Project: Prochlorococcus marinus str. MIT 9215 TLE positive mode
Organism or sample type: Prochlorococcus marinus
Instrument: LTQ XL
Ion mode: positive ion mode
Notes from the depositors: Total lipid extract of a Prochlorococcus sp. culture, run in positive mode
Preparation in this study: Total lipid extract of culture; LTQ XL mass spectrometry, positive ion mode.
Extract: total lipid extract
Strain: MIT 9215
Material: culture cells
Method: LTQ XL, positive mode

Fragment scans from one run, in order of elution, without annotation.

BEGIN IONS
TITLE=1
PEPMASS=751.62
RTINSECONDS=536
313.241 50
315.333 24
495.364 392
497.384 999
498.461 213
553.518 69
568.951 28
570.052 65
571.027 99
732.425 23
END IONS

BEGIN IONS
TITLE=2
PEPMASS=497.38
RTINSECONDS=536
185.075 855
201.226 83
203.034 177
241.041 630
243.146 999
244.209 90
259.254 276
260.225 93
335.333 68
441.366 89
END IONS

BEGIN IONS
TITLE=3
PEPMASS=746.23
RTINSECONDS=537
311.311 746
313.326 999
547.488 28
548.840 32
549.625 369
565.363 41
566.316 78
567.205 898
711.515 40
729.170 49
END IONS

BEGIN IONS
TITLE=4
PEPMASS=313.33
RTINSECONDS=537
95.027 380
97.016 123
108.964 329
111.118 91
123.067 303
135.065 75
137.134 108
221.168 79
239.263 315
257.300 999
END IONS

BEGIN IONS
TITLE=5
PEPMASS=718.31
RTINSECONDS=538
285.230 999
311.284 715
467.296 128
489.312 102
495.401 116
509.325 120
521.410 608
538.856 270
539.530 228
661.309 104
END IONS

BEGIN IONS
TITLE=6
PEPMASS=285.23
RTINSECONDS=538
81.033 363
89.050 160
94.991 660
97.082 230
109.056 679
111.056 255
123.055 542
137.093 423
211.104 688
229.252 999
END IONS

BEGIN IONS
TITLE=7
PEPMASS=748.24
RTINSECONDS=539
311.264 663
312.270 154
313.324 999
314.354 260
549.486 232
550.581 168
566.524 185
567.218 874
568.210 440
728.931 87
END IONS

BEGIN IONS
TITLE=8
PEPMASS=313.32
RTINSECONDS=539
95.047 452
97.050 188
108.948 440
123.076 244
137.139 175
220.257 275
238.095 634
239.187 279
257.243 999
258.212 105
END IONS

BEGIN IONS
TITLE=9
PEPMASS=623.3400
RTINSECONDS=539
519.337 266
535.427 122
536.334 771
537.290 262
563.252 387
564.275 215
579.342 472
580.442 146
605.276 999
606.332 323
END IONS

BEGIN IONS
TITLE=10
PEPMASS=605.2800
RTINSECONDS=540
501.398 52
529.284 93
530.260 33
545.278 999
546.304 334
547.359 27
573.212 68
577.336 171
578.347 79
587.433 36
END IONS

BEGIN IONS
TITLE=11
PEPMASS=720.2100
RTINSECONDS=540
285.256 999
286.242 245
311.308 495
312.264 236
313.289 354
522.534 234
523.487 417
539.441 470
540.411 378
541.102 285
END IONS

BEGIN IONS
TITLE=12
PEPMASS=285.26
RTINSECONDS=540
80.940 369
83.076 200
95.026 999
96.991 174
109.004 603
110.977 312
123.137 619
137.094 217
211.154 538
230.076 208
END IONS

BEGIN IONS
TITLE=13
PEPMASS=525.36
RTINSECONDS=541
149.010 198
193.033 431
251.118 136
279.116 165
293.163 138
319.127 999
320.181 146
467.137 746
468.233 163
507.397 371
END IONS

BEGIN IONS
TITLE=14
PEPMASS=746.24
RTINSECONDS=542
311.299 659
313.232 999
475.235 16
547.607 14
549.443 371
565.370 35
566.299 81
567.154 833
711.386 57
729.150 16
END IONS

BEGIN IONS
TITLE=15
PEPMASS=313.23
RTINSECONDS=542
94.957 474
97.066 180
109.093 530
111.051 135
123.063 361
125.043 114
137.124 131
151.111 135
239.056 258
257.219 999
END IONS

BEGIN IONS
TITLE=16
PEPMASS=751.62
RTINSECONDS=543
313.302 39
314.260 21
315.272 17
495.335 372
496.563 131
497.382 999
498.460 223
553.620 27
570.030 27
570.976 52
END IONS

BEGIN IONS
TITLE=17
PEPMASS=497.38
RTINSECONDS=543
185.008 469
202.875 240
241.118 582
243.114 999
243.912 227
258.889 166
335.139 52
401.301 44
450.734 59
479.479 59
END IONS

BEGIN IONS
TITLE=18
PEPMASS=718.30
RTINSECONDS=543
285.214 999
311.251 964
489.167 92
521.441 533
538.425 91
539.195 995
577.689 92
661.359 111
687.464 96
699.474 88
END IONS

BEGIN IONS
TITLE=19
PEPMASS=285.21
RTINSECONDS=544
81.081 207
95.065 473
97.015 231
102.999 95
109.045 480
110.952 153
123.144 337
137.096 130
211.064 506
229.285 999
END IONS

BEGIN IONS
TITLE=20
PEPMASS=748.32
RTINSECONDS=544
311.285 614
312.367 307
313.294 999
314.266 381
549.477 178
550.482 252
566.268 86
567.243 833
568.209 618
728.880 51
END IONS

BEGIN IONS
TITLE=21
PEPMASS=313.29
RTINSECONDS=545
94.939 396
97.082 160
109.015 298
120.984 119
123.051 246
137.143 108
237.281 110
238.204 480
257.309 999
258.248 261
END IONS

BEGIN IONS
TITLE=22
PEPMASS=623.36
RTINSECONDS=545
519.343 262
535.239 123
536.270 909
537.326 290
563.252 431
564.247 222
579.298 482
580.342 151
605.256 999
606.316 360
END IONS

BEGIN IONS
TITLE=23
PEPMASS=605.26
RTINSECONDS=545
501.303 40
529.271 77
532.335 20
545.268 999
546.267 315
547.363 27
573.178 83
577.319 194
578.390 51
587.281 59
END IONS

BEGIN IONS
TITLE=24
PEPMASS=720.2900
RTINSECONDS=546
285.264 979
286.247 359
311.263 499
312.321 353
313.292 420
522.462 247
523.468 471
539.206 483
540.239 999
541.169 500
END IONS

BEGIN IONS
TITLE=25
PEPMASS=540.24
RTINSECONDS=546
211.134 75
212.097 55
229.179 120
285.237 538
286.306 391
293.368 55
311.291 999
312.336 363
521.447 426
522.540 733
END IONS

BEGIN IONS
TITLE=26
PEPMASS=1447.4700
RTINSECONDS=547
539.129 487
549.525 783
717.727 442
718.395 578
746.289 999
751.643 450
1124.650 429
1250.959 471
1251.826 737
1252.934 703
END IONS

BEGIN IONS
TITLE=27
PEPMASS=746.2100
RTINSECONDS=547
285.234 16
311.300 703
313.255 999
475.249 14
549.460 355
565.262 35
566.222 57
567.154 786
711.587 47
728.782 17
END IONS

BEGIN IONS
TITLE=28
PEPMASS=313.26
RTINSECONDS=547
95.013 361
97.017 151
109.026 520
123.013 329
125.052 99
137.086 197
165.133 105
221.189 117
239.217 220
257.233 999
END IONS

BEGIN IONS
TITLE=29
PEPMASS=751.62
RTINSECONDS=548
313.354 26
314.301 18
469.407 13
495.318 368
496.332 99
497.359 999
498.389 230
553.462 14
570.109 23
571.069 37
END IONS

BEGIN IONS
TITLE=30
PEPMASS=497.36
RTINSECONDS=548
185.030 515
203.228 232
241.121 849
241.971 109
243.109 999
243.908 115
259.150 258
353.161 103
407.679 108
441.517 374
END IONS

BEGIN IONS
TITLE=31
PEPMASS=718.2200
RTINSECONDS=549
285.313 999
311.237 843
447.209 33
489.293 18
521.443 428
538.389 132
539.268 911
683.469 43
700.104 21
700.795 52
END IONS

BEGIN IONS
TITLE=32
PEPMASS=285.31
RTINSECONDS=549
80.985 199
94.994 819
97.014 188
109.074 597
111.034 236
122.992 348
136.914 348
191.156 87
211.132 603
229.195 999
END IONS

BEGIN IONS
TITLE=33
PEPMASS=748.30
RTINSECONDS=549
311.327 651
312.369 230
313.307 986
314.313 317
549.495 240
550.496 217
566.486 134
567.250 999
568.259 486
728.950 93
END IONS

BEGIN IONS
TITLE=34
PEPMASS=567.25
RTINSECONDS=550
237.247 124
239.185 130
255.126 70
257.309 167
311.248 940
312.203 12
313.297 652
457.849 18
549.429 999
END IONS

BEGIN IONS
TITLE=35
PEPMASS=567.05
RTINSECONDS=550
311.219 852
313.299 511
506.233 400
507.273 284
531.299 220
538.285 230
539.264 263
547.407 330
548.534 371
549.473 999
END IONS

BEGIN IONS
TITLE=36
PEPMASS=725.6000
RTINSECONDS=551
469.346 999
470.320 350
471.380 30
495.383 37
496.374 80
497.392 371
498.459 84
501.276 20
END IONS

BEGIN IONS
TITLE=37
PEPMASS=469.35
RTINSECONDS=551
185.062 437
203.026 161
241.131 324
243.123 999
258.991 230
366.435 73
377.389 54
395.344 23
413.188 112
414.392 39
END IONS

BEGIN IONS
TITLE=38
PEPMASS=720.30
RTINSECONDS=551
285.234 862
286.206 363
311.255 390
312.251 290
313.323 334
522.489 260
523.453 416
539.203 361
540.147 999
541.106 442
END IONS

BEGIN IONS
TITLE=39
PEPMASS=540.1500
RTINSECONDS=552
211.204 72
212.021 57
219.154 64
220.197 61
285.278 559
286.281 560
311.248 897
312.331 559
521.733 238
522.650 999
END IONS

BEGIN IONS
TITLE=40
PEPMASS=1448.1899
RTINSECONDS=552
521.538 390
523.607 70
538.541 91
539.230 341
549.548 598
566.456 85
567.135 469
718.142 959
728.837 128
746.190 999
END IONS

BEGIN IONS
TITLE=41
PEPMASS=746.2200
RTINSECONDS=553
311.305 668
313.248 999
549.014 76
549.634 316
564.819 21
565.698 64
566.350 42
567.154 802
711.529 33
728.436 16
END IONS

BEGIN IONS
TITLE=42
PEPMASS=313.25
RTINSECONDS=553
95.012 463
97.021 192
99.006 66
103.097 82
109.077 449
123.093 357
137.047 127
219.200 109
239.108 285
257.260 999
END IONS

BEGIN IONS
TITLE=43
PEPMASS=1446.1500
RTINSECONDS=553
726.614 386
727.714 523
728.651 319
739.765 276
740.679 473
741.643 999
742.518 369
744.025 241
1251.351 244
1401.888 379
END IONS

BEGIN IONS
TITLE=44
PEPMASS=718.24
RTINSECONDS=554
237.283 11
285.234 999
311.269 619
521.438 349
538.504 143
539.296 785
683.386 38
700.832 65
END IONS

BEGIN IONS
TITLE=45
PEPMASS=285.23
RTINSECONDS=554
80.928 233
95.003 712
97.021 241
102.924 125
109.021 565
111.061 186
123.077 236
136.910 127
211.139 487
229.237 999
END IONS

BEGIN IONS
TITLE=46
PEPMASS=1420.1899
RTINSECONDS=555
521.425 575
538.410 69
539.120 254
700.801 123
718.244 999
977.970 61
1177.956 53
1190.100 119
1223.788 37
1289.996 128
END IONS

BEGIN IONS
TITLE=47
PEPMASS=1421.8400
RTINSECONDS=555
521.509 552
522.658 203
523.584 456
539.287 679
540.484 150
541.223 176
701.125 109
718.201 999
719.276 405
720.310 465
END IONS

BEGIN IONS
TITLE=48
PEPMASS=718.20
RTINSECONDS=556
285.334 999
311.290 439
497.333 44
521.603 477
539.122 901
539.755 10
655.146 98
674.580 30
701.092 17
END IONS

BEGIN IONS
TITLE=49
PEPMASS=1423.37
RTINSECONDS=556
540.933 650
718.117 608
719.227 366
720.311 999
721.396 535
723.547 427
725.721 499
1189.931 586
1190.995 440
1289.888 871
END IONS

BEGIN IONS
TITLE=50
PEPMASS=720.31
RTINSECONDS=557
285.233 761
286.334 367
311.239 385
312.245 329
313.357 239
522.459 266
523.554 261
539.039 375
540.162 999
541.170 304
END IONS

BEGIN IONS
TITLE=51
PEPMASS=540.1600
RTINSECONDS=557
163.001 40
229.189 146
237.170 78
255.146 118
285.291 999
286.344 637
311.226 918
312.305 478
521.463 482
522.463 853
END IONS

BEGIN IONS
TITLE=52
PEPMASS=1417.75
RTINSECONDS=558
552.388 384
712.863 611
723.645 395
753.727 396
805.256 852
1221.038 659
1222.107 999
1223.258 763
1381.423 374
1382.564 401
END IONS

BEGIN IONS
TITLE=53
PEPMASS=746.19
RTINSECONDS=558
311.289 824
312.380 86
313.342 999
547.459 109
548.503 79
549.576 291
564.727 65
565.433 266
566.044 80
567.035 874
END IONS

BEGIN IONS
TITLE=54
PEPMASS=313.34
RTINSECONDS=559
94.935 496
97.082 141
109.025 433
123.000 239
125.059 223
137.124 260
165.120 129
238.111 133
239.076 273
257.271 999
END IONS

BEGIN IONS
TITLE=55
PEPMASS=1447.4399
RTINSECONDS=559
521.599 647
539.141 708
549.516 597
565.244 415
566.999 802
718.139 999
742.582 349
744.186 605
745.269 659
746.316 977
END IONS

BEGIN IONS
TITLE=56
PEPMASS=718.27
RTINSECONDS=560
237.277 12
285.245 999
311.231 684
447.328 14
521.454 378
538.360 96
539.224 881
683.428 41
700.736 33
701.433 10
END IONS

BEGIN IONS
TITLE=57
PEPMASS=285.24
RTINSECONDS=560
80.909 326
85.032 138
94.950 645
97.025 133
109.016 483
110.885 168
123.030 334
137.105 329
211.177 435
229.230 999
END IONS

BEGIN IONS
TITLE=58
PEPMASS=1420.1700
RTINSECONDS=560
521.544 713
538.720 164
539.358 387
700.358 86
717.567 80
718.243 999
1089.926 89
1178.010 40
1189.909 208
1290.067 227
END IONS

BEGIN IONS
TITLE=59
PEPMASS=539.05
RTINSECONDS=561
211.120 139
229.161 197
283.111 205
285.250 679
311.305 589
479.201 406
480.262 164
505.126 183
520.806 340
521.468 999
END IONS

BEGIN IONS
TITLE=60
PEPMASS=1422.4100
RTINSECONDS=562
521.509 508
522.509 126
523.610 487
539.127 461
540.128 73
541.055 281
701.016 105
718.256 999
719.334 182
720.285 497
END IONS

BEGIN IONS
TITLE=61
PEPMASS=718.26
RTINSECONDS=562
285.265 999
311.315 479
447.710 91
521.623 833
537.685 16
539.179 731
683.586 45
700.795 119
END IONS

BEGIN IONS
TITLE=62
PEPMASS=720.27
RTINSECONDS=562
285.263 763
286.221 412
311.250 550
312.274 353
521.482 135
522.512 285
538.440 92
539.144 520
540.134 999
701.198 63
END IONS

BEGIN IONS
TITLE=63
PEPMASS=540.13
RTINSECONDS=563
211.020 72
219.237 80
229.195 199
237.105 85
285.195 999
286.326 314
311.269 880
312.288 483
521.563 630
522.467 855
END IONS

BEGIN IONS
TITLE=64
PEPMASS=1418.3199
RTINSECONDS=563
723.682 999
1064.713 782
1078.372 591
1262.152 750
1289.893 696
1306.762 858
1385.756 739
1398.552 624
1400.251 555
1416.361 859
END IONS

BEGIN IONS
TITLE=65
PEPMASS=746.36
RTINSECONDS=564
311.217 771
312.255 111
313.261 999
314.343 76
548.563 124
549.550 290
565.320 158
566.348 377
567.278 719
711.431 44
END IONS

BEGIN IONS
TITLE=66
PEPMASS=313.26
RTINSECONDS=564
95.026 397
96.922 297
109.102 516
122.998 418
124.960 118
220.148 180
238.290 482
239.228 226
257.251 999
258.259 294
END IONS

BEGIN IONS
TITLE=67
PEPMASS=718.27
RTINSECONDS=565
285.220 999
311.262 747
521.546 388
538.435 153
539.156 929
683.434 44
700.333 13
700.992 32
END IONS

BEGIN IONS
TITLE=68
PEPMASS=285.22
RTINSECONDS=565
80.987 299
83.002 104
95.007 639
97.040 286
108.959 505
111.030 231
123.057 401
137.132 243
211.073 331
229.261 999
END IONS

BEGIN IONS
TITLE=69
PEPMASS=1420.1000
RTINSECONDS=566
513.352 11
521.535 434
539.048 506
683.188 12
700.717 90
718.272 999
1090.187 21
1190.058 17
1201.002 11
1290.093 11
END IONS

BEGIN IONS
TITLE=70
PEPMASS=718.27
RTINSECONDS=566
285.315 941
311.305 999
521.624 110
538.813 420
539.419 930
683.362 61
700.933 47
END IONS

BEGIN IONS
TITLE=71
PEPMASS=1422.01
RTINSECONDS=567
521.462 513
522.566 283
523.580 181
539.169 428
540.157 392
700.569 131
701.483 123
718.208 999
719.340 874
720.343 134
END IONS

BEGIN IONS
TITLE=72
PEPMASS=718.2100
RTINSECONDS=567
285.265 999
300.002 25
311.298 926
521.490 768
538.900 561
539.516 375
700.677 58
END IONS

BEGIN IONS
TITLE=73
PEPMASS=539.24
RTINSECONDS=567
211.059 135
219.236 62
229.126 152
237.246 101
255.057 66
283.009 24
285.166 539
311.319 760
479.273 45
521.381 999
END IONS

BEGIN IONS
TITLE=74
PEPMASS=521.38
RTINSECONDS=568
211.182 376
219.238 307
237.130 999
281.045 238
282.270 116
283.080 176
285.275 792
293.323 120
447.468 356
505.067 380
END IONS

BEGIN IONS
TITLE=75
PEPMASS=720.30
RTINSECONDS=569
285.237 623
286.251 456
311.289 432
312.265 329
521.699 108
522.531 268
539.144 295
540.113 999
684.404 50
701.549 56
END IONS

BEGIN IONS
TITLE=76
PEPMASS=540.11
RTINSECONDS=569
212.106 46
220.278 47
229.197 190
237.206 88
285.253 818
286.271 381
311.344 893
312.340 430
521.434 570
522.568 999
END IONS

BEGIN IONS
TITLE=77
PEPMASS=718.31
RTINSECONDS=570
237.268 11
285.218 999
311.280 744
447.352 14
521.450 419
538.336 126
539.236 980
683.388 49
701.074 39
END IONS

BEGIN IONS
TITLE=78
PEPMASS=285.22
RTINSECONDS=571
80.945 277
82.978 115
94.998 628
96.980 284
108.955 535
111.053 253
123.026 445
137.120 220
211.172 587
229.174 999
END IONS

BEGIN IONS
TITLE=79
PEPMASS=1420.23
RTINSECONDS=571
521.563 462
538.188 40
539.160 451
700.881 122
718.254 999
END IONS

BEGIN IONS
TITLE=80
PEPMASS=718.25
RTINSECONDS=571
285.326 945
311.289 808
521.601 516
538.533 132
539.183 999
683.584 125
END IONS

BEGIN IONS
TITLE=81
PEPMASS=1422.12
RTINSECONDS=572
521.503 542
522.485 335
523.497 104
539.092 377
540.168 377
540.995 85
700.811 114
718.166 999
719.225 829
720.154 231
END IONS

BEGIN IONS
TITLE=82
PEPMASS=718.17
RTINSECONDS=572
283.196 44
285.338 944
311.322 763
447.261 27
473.701 19
521.573 377
539.149 999
683.885 27
END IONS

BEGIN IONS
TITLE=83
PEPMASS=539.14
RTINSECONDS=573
211.171 95
219.119 55
229.136 154
237.144 106
255.210 69
283.207 17
285.284 685
293.321 27
311.329 865
521.465 999
END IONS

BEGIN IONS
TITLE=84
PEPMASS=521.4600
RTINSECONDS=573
149.094 114
163.198 152
193.203 210
211.142 492
219.248 227
280.980 196
282.984 408
285.315 999
293.303 77
505.133 253
END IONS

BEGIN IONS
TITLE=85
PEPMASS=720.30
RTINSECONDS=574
285.251 937
286.229 527
311.312 663
312.301 423
521.503 144
522.505 299
538.384 76
539.330 863
540.244 999
701.267 83
END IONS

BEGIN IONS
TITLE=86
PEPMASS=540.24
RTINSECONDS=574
211.158 139
229.265 114
238.217 93
255.165 93
285.181 761
286.293 592
311.323 945
312.369 505
521.491 533
522.534 999
END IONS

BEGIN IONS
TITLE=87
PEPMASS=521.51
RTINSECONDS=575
149.114 84
163.110 85
211.131 633
212.108 78
219.216 358
237.167 999
238.285 198
285.183 763
286.218 93
447.404 113
END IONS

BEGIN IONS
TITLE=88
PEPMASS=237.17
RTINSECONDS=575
80.948 475
83.058 168
95.027 318
109.093 149
120.959 550
135.004 630
137.076 256
149.037 399
163.031 327
219.269 999
END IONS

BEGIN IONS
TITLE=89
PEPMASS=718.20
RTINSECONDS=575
285.247 999
311.265 759
447.402 15
521.472 402
538.301 122
539.155 974
683.513 61
700.319 15
701.052 44
END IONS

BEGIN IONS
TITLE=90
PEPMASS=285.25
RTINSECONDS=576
80.975 256
85.042 122
95.033 700
97.011 270
108.962 458
110.960 205
123.059 521
137.141 342
211.144 402
229.093 999
END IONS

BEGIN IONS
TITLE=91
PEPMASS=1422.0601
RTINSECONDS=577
521.508 380
522.474 278
538.698 86
539.326 371
540.315 395
700.883 176
701.773 133
718.185 999
719.255 882
720.261 47
END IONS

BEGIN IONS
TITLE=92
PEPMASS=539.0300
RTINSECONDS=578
211.019 118
219.160 52
229.157 150
237.290 135
255.200 67
283.147 21
285.228 755
293.290 22
311.252 847
521.433 999
END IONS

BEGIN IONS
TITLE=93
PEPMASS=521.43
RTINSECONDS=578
149.154 134
163.022 82
211.170 406
237.302 999
280.763 128
283.163 261
285.350 310
293.239 133
465.481 105
505.034 302
END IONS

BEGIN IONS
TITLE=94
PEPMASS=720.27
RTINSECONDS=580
285.219 809
286.220 437
311.247 598
312.323 343
521.497 142
522.519 291
538.449 101
539.183 684
540.131 999
700.982 99
END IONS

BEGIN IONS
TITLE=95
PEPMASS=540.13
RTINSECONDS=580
211.226 108
229.158 106
230.176 46
255.133 69
285.238 605
286.283 257
311.273 999
312.258 360
521.513 473
522.500 755
END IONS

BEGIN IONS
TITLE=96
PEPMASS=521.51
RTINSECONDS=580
149.123 109
163.111 92
211.072 435
219.203 408
237.186 999
238.272 110
281.159 47
285.323 635
286.305 48
293.185 141
END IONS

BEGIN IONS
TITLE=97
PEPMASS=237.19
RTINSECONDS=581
81.092 98
92.931 95
106.887 98
108.951 113
111.078 94
135.130 388
137.060 181
138.144 229
149.127 195
219.138 999
END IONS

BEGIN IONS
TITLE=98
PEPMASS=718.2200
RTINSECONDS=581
285.195 932
311.339 717
447.332 12
521.529 361
538.132 67
539.190 999
683.513 42
700.791 32
END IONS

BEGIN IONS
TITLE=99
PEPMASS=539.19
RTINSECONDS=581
211.085 108
219.221 52
229.171 145
237.140 125
255.078 71
285.241 800
311.276 998
521.478 999
END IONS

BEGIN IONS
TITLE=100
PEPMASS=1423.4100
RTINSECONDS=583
721.007 179
721.688 514
722.595 197
723.569 298
724.647 185
933.698 117
1071.256 999
1072.143 181
1091.122 129
1289.920 256
END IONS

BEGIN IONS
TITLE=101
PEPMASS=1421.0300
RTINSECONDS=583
521.468 498
522.527 194
538.339 74
539.228 448
540.344 178
700.829 133
702.050 66
717.639 114
718.258 999
719.211 331
END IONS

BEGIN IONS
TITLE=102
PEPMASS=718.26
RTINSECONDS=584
285.230 999
286.246 25
311.349 952
329.307 15
521.521 273
538.706 332
539.367 689
673.190 26
683.511 74
700.816 114
END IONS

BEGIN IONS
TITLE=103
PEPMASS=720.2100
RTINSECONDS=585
285.244 999
286.285 396
311.294 765
312.319 293
521.551 193
522.574 270
538.307 93
539.185 941
540.181 904
700.837 121
END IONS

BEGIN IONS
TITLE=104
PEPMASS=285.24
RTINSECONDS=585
80.878 291
94.947 562
97.024 152
109.031 590
110.962 269
123.078 346
137.029 285
211.149 573
229.175 999
230.209 262
END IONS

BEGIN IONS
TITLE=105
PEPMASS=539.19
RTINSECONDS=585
211.139 106
219.259 57
229.176 165
237.225 102
255.190 69
285.201 743
293.335 21
311.273 883
519.488 28
521.460 999
END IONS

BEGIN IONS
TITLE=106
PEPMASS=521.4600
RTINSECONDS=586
193.056 104
211.181 314
219.212 250
237.278 999
280.856 176
282.905 203
285.276 595
293.303 127
505.093 304
505.991 112
END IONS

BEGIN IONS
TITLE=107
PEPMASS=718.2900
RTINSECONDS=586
285.244 999
286.344 14
311.274 773
521.497 423
537.451 19
538.436 145
539.205 979
683.360 54
700.452 26
701.201 19
END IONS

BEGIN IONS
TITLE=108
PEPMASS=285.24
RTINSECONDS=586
80.969 221
95.012 545
97.009 203
103.030 100
108.990 431
111.050 163
123.034 326
137.047 162
211.021 479
229.157 999
END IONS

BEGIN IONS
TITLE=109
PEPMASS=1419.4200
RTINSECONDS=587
520.702 202
521.584 303
538.913 920
540.095 230
683.644 221
700.681 374
716.208 460
717.020 154
718.210 999
719.348 336
END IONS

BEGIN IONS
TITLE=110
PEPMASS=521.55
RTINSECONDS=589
149.015 104
193.097 54
211.048 532
219.088 371
237.222 999
238.288 109
285.208 688
286.288 76
293.315 136
447.528 96
END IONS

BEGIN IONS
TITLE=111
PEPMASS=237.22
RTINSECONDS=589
80.975 166
94.942 180
96.941 127
109.065 210
121.069 231
122.946 298
135.106 348
136.935 198
149.062 152
219.186 999
END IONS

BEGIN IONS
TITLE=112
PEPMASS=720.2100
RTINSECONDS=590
285.263 999
286.256 396
311.260 705
312.270 362
521.498 196
522.496 280
538.443 150
539.185 937
540.250 835
700.818 114
END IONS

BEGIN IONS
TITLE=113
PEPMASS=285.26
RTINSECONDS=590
81.002 255
94.964 494
97.041 193
108.973 338
111.058 142
123.054 321
137.122 235
211.208 289
229.166 999
230.257 146
END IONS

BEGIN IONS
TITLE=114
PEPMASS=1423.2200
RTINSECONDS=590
469.361 60
522.259 47
718.263 34
720.324 87
721.547 999
722.594 129
723.544 610
724.575 82
1070.708 130
1071.673 49
END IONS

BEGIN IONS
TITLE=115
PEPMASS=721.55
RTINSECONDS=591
313.286 17
467.262 275
469.336 999
470.336 123
493.326 378
494.293 86
495.372 168
497.374 41
524.445 28
541.018 35
END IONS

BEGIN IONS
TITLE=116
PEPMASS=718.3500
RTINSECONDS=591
285.252 999
286.245 23
311.283 769
520.777 31
521.548 363
537.815 50
538.647 249
539.303 867
683.538 44
700.704 57
END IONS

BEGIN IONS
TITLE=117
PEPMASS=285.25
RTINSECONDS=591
80.994 267
94.949 620
96.994 222
103.038 96
109.016 527
111.035 197
122.951 355
137.066 221
211.056 482
229.146 999
END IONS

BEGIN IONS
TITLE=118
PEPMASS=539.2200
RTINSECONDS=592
211.190 153
219.068 94
229.217 195
237.244 173
255.159 89
285.214 877
311.202 984
519.506 68
520.872 552
521.540 999
END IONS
